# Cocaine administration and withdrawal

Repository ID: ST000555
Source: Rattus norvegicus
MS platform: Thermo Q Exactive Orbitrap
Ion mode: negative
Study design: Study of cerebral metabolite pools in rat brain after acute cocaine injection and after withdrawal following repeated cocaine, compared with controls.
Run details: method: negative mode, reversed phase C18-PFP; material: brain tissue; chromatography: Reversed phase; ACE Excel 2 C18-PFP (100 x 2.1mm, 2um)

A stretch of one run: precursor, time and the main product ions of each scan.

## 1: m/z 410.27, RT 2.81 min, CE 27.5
peaks = [(128.02,204),(219.26,74),(263.10,438),(264.06,56),(281.10,935),(282.16,122),(366.20,87),(391.31,65),(392.23,999),(393.18,165)]

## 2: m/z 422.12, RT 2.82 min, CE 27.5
peaks = [(287.17,60),(378.21,123),(379.27,21),(403.10,26),(405.06,999),(406.13,136)]

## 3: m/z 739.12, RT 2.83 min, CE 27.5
peaks = [(646.58,105),(698.82,207),(699.57,251),(707.94,816),(708.55,999),(710.27,163),(717.16,168),(720.80,752),(721.51,942),(729.97,943)]

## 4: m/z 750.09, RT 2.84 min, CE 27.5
peaks = [(635.07,116),(666.30,64),(710.14,80),(719.06,640),(719.91,85),(728.14,999),(728.90,262),(731.25,64),(732.26,94),(741.03,265)]

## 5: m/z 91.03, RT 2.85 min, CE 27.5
peaks = [(58.92,64),(61.08,5),(70.98,87),(88.91,35),(90.88,999)]

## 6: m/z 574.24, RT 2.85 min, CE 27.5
peaks = [(352.19,999)]

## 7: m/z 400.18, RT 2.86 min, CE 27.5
peaks = [(190.04,149),(192.07,644),(195.14,33),(207.04,312),(300.14,34),(355.00,37),(356.03,36),(381.20,38),(383.01,999),(384.14,24)]

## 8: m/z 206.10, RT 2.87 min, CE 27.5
peaks = [(161.96,999)]

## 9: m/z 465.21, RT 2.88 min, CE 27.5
peaks = [(190.06,133),(191.07,46),(192.09,76),(194.13,22),(271.12,90),(272.05,999),(272.96,112),(422.01,25),(446.06,34),(447.06,37)]

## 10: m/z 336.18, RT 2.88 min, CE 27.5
peaks = [(256.07,999),(257.05,152)]

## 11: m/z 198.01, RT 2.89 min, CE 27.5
peaks = [(180.92,999)]

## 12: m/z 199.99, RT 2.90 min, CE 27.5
peaks = [(71.92,22),(181.95,334),(182.96,999)]
